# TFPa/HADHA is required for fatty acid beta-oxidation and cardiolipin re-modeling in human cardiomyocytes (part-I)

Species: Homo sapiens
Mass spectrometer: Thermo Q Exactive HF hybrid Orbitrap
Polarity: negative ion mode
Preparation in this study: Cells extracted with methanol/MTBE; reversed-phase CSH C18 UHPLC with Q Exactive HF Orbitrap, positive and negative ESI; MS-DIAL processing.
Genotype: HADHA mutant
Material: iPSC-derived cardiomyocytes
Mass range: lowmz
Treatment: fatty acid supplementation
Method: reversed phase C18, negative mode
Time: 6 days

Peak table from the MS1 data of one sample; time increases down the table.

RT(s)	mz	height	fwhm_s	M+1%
1	134.8640	1.0e6	2	-
1	136.8621	4.5e5	2	-
2	125.8988	4.3e5	5	-
2	147.9455	1.3e5	6	-
2	187.8603	5.8e5	3	-
3	174.9691	1.7e5	9	-
3	230.9801	1.9e5	9	-
3	494.1061	1.6e5	8	-
4	215.8971	1.2e5	3	-
4	141.9201	1.2e5	9	-
4	208.3535	1.2e5	7	-
4	144.9148	2.3e5	10	-
4	201.9057	1.4e5	9	-
5	257.8192	5.3e5	8	-
5	115.9195	5.2e5	8	-
5	117.9275	5.0e5	7	-
5	218.9594	4.3e5	10	-
5	144.9223	2.3e5	3	-
5	158.8700	2.2e5	5	-
5	153.8676	2.0e5	7	-
5	159.9383	1.9e5	4	-
5	160.8675	1.5e5	5	-
5	216.8533	1.5e5	4	-
5	100.9247	1.4e5	8	-
5	100.9324	7.7e5	3	-
5	212.1278	4.7e5	5	-
5	135.9013	2.2e5	7	-
5	118.9257	1.4e5	6	-
5	101.9325	1.1e5	8	-
5	136.8905	6.6e5	6	-
5	118.9230	6.0e5	7	-
5	171.9097	2.2e5	9	-
5	150.8886	1.6e5	4	-
5	161.9126	1.2e5	5	-
6	127.0001	6.9e5	8	-
6	135.8937	2.2e5	6	-
6	100.9324	7.8e5	2	-
6	259.8161	1.9e5	8	-
6	179.8409	1.8e5	8	-
7	255.8222	5.3e5	8	-
7	197.8073	2.8e5	8	-
7	177.8439	1.8e5	8	-
7	199.8044	1.6e5	6	-
7	155.8646	1.4e5	7	-
8	116.9333	8.8e5	4	-
8	116.0242	2.5e5	12	-
8	212.1325	6.7e5	5	-
8	212.0149	4.4e5	3	-
8	492.1095	1.4e5	8	-
9	212.0213	4.1e5	3	-
9	122.0348	1.9e5	14	-
11	116.9333	6.6e5	4	-
11	127.0002	6.3e5	3	-
11	212.0523	1.2e5	17	-
12	119.9458	4.9e5	7	-
13	212.0968	1.5e5	3	-
14	112.9844	1.7e5	16	-
15	119.9458	4.9e5	4	-
17	222.9363	1.3e5	2	-
18	246.9812	1.3e5	13	-
20	143.9146	9.8e5	5	-
21	269.0302	3.1e5	2	-
21	179.8397	9.5e5	2	-
21	212.0932	2.1e5	9	-
22	255.8221	9.7e5	2	-
22	257.8191	9.7e5	2	-
22	172.8416	9.3e5	2	-
22	144.8686	9.2e5	1	-
22	367.2440	9.1e5	2	18
22	187.0717	9.1e5	2	-
22	146.8656	8.7e5	1	-
22	161.8413	6.6e5	2	-
22	171.9461	6.1e5	3	-
22	158.8457	5.6e5	3	-
22	152.8826	4.8e5	2	-
22	121.9428	4.5e5	2	-
22	150.8856	4.4e5	2	-
22	348.2029	4.2e5	1	-
22	180.8588	3.8e5	2	-
22	156.8648	2.9e5	2	-
22	194.9053	2.9e5	2	-
22	259.8158	2.8e5	2	-
22	177.8591	2.8e5	2	-
22	189.8569	2.6e5	2	-
22	160.0607	2.4e5	2	-
22	176.8580	2.1e5	2	-
22	492.1095	2.1e5	3	-
22	394.2629	1.5e5	2	-
22	328.1766	9.3e5	2	-
22	288.1817	8.7e5	2	-
22	302.1608	8.5e5	2	-
22	260.1504	8.4e5	2	-
22	183.8474	8.0e5	1	-
22	132.8990	8.0e5	2	-
22	286.1660	7.8e5	2	-
22	312.1817	6.9e5	2	-
22	187.8602	6.1e5	2	-
22	372.2025	5.9e5	2	-
22	346.1870	5.7e5	2	-
22	419.2034	5.3e5	1	-
22	157.8999	5.3e5	2	-
22	152.8711	5.2e5	2	-
22	185.8445	5.0e5	1	-
22	308.0989	4.5e5	2	-
22	300.1451	4.4e5	1	32
22	392.1847	4.4e5	1	-
22	394.2005	4.2e5	1	-
22	230.1031	3.8e5	1	-
22	374.1829	3.8e5	1	-
22	460.1645	3.0e5	2	-
22	178.8583	2.9e5	2	-
22	188.0920	2.9e5	2	-
22	344.2078	2.7e5	2	-
22	137.8725	2.4e5	2	-
22	174.8601	2.3e5	2	-
22	161.9126	1.9e5	1	-
23	369.0679	6.7e5	2	-
23	260.9802	6.0e5	2	-
23	137.8907	6.0e5	2	-
23	338.1975	5.1e5	2	-
23	146.9073	3.7e5	4	-
23	133.9906	3.5e5	2	-
23	411.0075	3.3e5	2	-
23	115.0025	3.3e5	2	-
23	197.0309	3.0e5	2	-
23	258.1711	2.8e5	3	-
23	178.8796	2.7e5	3	-
23	148.9055	1.9e5	2	-
23	155.0703	1.4e5	5	-
23	172.9905	1.0e6	2	-
23	365.1175	7.5e5	2	-
23	388.2706	6.7e5	2	29
23	230.9966	6.4e5	2	-
23	289.1015	5.6e5	3	-
23	390.1591	5.1e5	2	-
23	187.0412	4.9e5	2	-
23	115.0388	3.8e5	3	-
23	386.2550	3.4e5	2	-
23	129.0546	3.1e5	3	-
23	340.2129	2.4e5	2	-
23	219.0336	2.4e5	2	-
23	368.0751	2.2e5	3	-
23	199.0064	1.2e5	2	-
23	276.0773	8.3e5	2	-
23	426.9681	7.8e5	2	-
23	543.1660	5.5e5	2	-
23	457.1376	4.7e5	2	-
23	344.2443	4.3e5	2	-
23	296.0836	3.9e5	2	-
23	433.0164	3.9e5	2	-
23	545.1817	3.5e5	2	-
23	372.2391	3.4e5	2	-
23	376.2165	3.3e5	2	-
23	139.0060	2.6e5	3	-
23	294.1381	2.3e5	2	-
23	486.9994	1.4e5	2	-
24	116.0702	6.1e5	2	-
24	340.0801	5.0e5	2	-
24	186.1128	4.0e5	3	-
24	379.0824	3.3e5	2	-
24	226.0577	2.5e5	2	-
24	159.1016	2.5e5	3	-
24	259.0396	2.3e5	1	-
24	243.0619	9.3e5	2	-
24	209.0663	9.2e5	3	-
24	117.0181	9.2e5	1	-
24	173.0811	7.9e5	2	-
24	131.0338	5.3e5	2	-
24	120.0555	5.0e5	17	-
24	149.0445	4.9e5	2	-
24	205.0519	4.8e5	4	-
24	116.0242	4.7e5	2	-
24	109.0395	4.5e5	17	-
24	227.2013	4.3e5	2	-
24	214.1444	3.9e5	3	-
24	157.0509	3.1e5	3	-
24	117.0446	2.9e5	2	-
24	115.0290	1.9e5	3	-
24	169.0509	1.9e5	1	-
24	301.2021	1.8e5	2	-
24	183.0667	1.7e5	1	-
25	181.0709	9.0e5	2	-
25	148.0427	8.6e5	3	-
25	328.1071	8.5e5	1	-
25	296.1351	7.7e5	1	-
25	268.1036	5.2e5	1	-
25	358.1511	3.4e5	3	-
25	344.1352	3.2e5	2	-
25	463.3284	3.2e5	1	-
25	111.0188	3.0e5	4	-
25	505.3758	2.5e5	1	-
25	171.0664	2.2e5	3	-
25	294.0935	1.1e6	1	-
25	227.0646	1.0e6	2	-
25	234.9754	8.6e5	1	-
25	232.9751	8.2e5	1	-
25	388.9847	6.8e5	2	-
25	485.0031	6.5e5	2	-
25	362.0811	6.0e5	1	-
25	230.0466	5.6e5	2	-
25	246.0747	5.2e5	3	-
25	344.9791	5.1e5	1	-
25	194.9881	5.1e5	3	-
25	228.1602	5.0e5	4	-
25	165.0774	4.1e5	2	-
25	470.9879	3.9e5	1	-
25	200.0533	3.4e5	1	-
25	201.0249	3.2e5	1	-
25	374.9692	2.5e5	1	-
26	306.9813	6.2e5	3	-
26	158.9380	5.3e5	3	-
26	118.0497	4.1e5	3	-
26	263.0973	3.9e5	3	-
26	299.1864	2.6e5	3	-
26	173.1174	2.0e5	4	-
26	213.0488	4.3e5	4	-
26	134.0460	3.3e5	3	-
26	345.0155	2.0e5	2	-
26	413.0031	1.5e5	3	-
26	115.9195	9.5e5	3	-
26	259.0975	7.1e5	3	11
26	142.9741	6.6e5	4	-
26	263.0125	2.8e5	2	-
26	181.0086	2.5e5	2	-
26	324.1791	2.5e5	3	-
26	255.0097	2.4e5	2	-
26	131.0451	2.2e5	2	-
26	331.0001	2.2e5	2	-
26	395.1500	2.0e5	3	-
26	258.0803	2.0e5	2	-
26	154.0611	1.6e5	1	-
26	289.1083	1.6e5	3	-
27	203.0820	9.1e5	3	-
27	101.9325	4.7e5	3	-
27	232.0589	4.6e5	3	-
27	159.0554	4.5e5	2	-
27	116.9333	4.4e5	4	-
27	365.1394	3.3e5	3	-
27	356.1159	2.9e5	2	-
27	174.0552	2.8e5	2	-
27	146.0236	1.9e5	5	-
27	233.0026	1.5e5	2	-
27	110.0236	1.4e5	3	-
27	115.0753	1.3e5	3	-
27	102.9307	1.3e5	2	-
27	229.0867	8.6e5	3	21
27	141.0483	4.4e5	4	-
27	122.0347	2.9e5	3	-
27	172.0395	1.5e5	3	-
27	153.0547	1.3e5	4	-
27	133.0508	1.3e5	6	-
27	138.9936	1.2e5	2	-
28	123.0439	3.0e5	3	-
28	159.0667	2.5e5	11	-
28	221.1180	1.6e5	2	-
28	199.1334	1.5e5	2	-
28	250.9890	1.4e5	2	-
28	136.0505	1.4e5	4	-
28	122.0317	1.2e5	3	-
28	135.0189	1.1e5	3	-
28	163.0326	7.1e5	3	-
28	131.0603	6.7e5	2	-
28	212.0204	5.7e5	7	-
28	164.0456	5.1e5	8	-
28	144.0444	3.8e5	1	-
28	335.1291	3.0e5	3	-
28	134.0349	2.8e5	77	-
28	121.0395	2.6e5	12	-
28	135.0440	2.5e5	3	-
28	197.0714	1.5e5	4	-
28	261.9786	1.4e5	3	-
28	212.9257	1.4e5	5	-
28	211.2284	1.3e5	3	-
28	179.0277	1.2e5	1	-
28	138.0299	1.1e5	5	-
29	129.9746	4.0e5	2	-
29	270.2076	2.7e5	1	-
29	151.0390	2.4e5	4	-
29	426.9823	1.5e5	2	-
29	213.1492	1.5e5	3	-
29	138.0185	7.1e5	2	-
29	344.9791	2.0e5	4	-
29	293.1760	2.0e5	3	-
29	305.1184	1.3e5	2	-
30	166.9775	2.7e5	2	-
30	250.9564	1.6e5	2	-
30	169.0861	1.4e5	2	-
30	254.9116	1.3e5	2	-
30	150.0009	4.9e5	2	-
30	199.0761	1.8e5	3	-
30	144.0192	1.5e5	10	-
31	239.1288	6.0e5	2	-
31	417.1557	2.1e5	2	-
31	195.1384	1.3e5	2	-
31	212.1302	7.7e5	29	10
31	143.1067	3.1e5	2	-
31	152.0343	2.2e5	2	-
31	160.9345	2.1e5	6	-
31	215.8967	1.3e5	4	-
31	212.0152	4.5e5	6	-
31	194.9055	1.5e5	7	-
32	212.1279	4.5e5	8	17
32	218.0063	1.4e5	4	-
32	212.0591	3.1e5	9	-
32	365.1183	1.2e5	3	-
33	402.2610	4.0e5	2	24
33	375.2420	2.7e5	2	-
33	171.9460	1.3e5	3	-
33	185.1111	2.4e5	3	-
34	394.2631	1.1e5	6	-
34	143.9903	2.4e5	6	-
34	241.1806	1.5e5	3	-
34	289.0871	1.2e5	3	-
35	143.9145	5.8e5	4	-
35	381.2284	3.0e5	3	27
35	212.0933	2.3e5	20	-
35	367.2125	1.6e5	3	-
35	273.0923	4.4e5	2	21
35	119.9458	3.9e5	5	-
36	370.2600	1.5e5	3	-
36	173.1036	1.4e5	14	-
36	239.0594	7.1e5	2	-
36	223.0279	1.8e5	2	-
37	297.1529	9.7e5	3	17
37	212.0557	2.2e5	3	-
37	199.1698	1.2e5	1	-
37	217.0025	9.0e5	160	-
37	459.2613	5.9e5	2	-
37	358.2134	4.9e5	3	-
37	493.1831	2.5e5	4	-
37	198.8964	2.0e5	3	-
37	236.9711	2.0e5	2	-
37	108.0191	2.0e5	6	-
37	109.3100	1.6e5	3	-
37	105.3134	1.6e5	2	-
37	284.9905	1.5e5	3	-
37	448.2457	1.4e5	3	-
38	108.5687	6.3e5	3	-
38	105.0624	6.0e5	3	-
38	132.0192	5.4e5	13	-
38	289.1788	4.6e5	3	-
38	102.5552	3.5e5	3	-
38	108.8172	3.2e5	3	-
38	105.0646	2.6e5	3	-
38	142.0400	2.4e5	44	-
38	102.5573	1.4e5	3	-
38	396.2271	1.3e5	2	-
38	809.5191	2.3e5	2	-
38	243.1964	2.2e5	2	-
39	492.1812	7.2e5	4	-
39	202.9868	3.0e5	34	-
39	305.0228	1.5e5	2	-
39	117.9275	4.9e5	6	-
39	120.0555	4.8e5	6	-
39	145.0509	2.7e5	95	-
39	114.9328	2.1e5	7	-
39	159.9780	1.4e5	5	-
39	171.1382	9.6e5	2	-
39	156.9800	1.9e5	10	-
39	365.1181	1.9e5	2	-
39	118.9257	1.2e5	6	-
40	473.2182	2.1e5	2	-
41	388.2605	1.5e5	2	-
41	279.1635	3.8e5	1	-
41	396.1460	2.3e5	2	-
41	369.1274	1.8e5	2	-
41	619.2898	1.8e5	2	-
41	225.1857	1.7e5	2	-
41	393.1720	1.6e5	2	-
42	212.0162	6.2e5	3	9
42	309.1744	3.2e5	2	-
42	116.9333	1.8e5	6	-
42	135.8937	1.3e5	3	-
42	120.0555	4.4e5	14	-
42	118.9230	1.6e5	11	-
42	131.0352	1.5e5	23	-
43	143.9146	7.9e5	8	-
43	374.2913	6.0e5	2	-
43	397.2345	1.6e5	2	-
43	285.1642	1.1e6	1	-
44	197.0966	7.0e5	2	-
44	212.1339	5.3e5	8	-
44	340.2494	5.3e5	1	-
44	295.2278	2.6e5	2	-
44	171.1381	1.6e5	2	-
44	171.9097	1.2e5	14	-
44	134.8935	9.2e5	10	-
44	271.2279	7.7e5	1	19
44	185.1540	7.0e5	1	-
44	212.0193	6.9e5	7	-
44	313.0786	5.7e5	1	-
44	132.0192	5.4e5	5	-
44	227.2014	3.9e5	2	16
44	356.2808	3.4e5	1	-
44	136.8906	2.9e5	9	-
44	162.8382	2.0e5	24	-
44	160.8411	2.0e5	30	-
44	297.2437	1.9e5	3	-
44	205.1230	1.9e5	2	-
44	223.1703	1.5e5	2	-
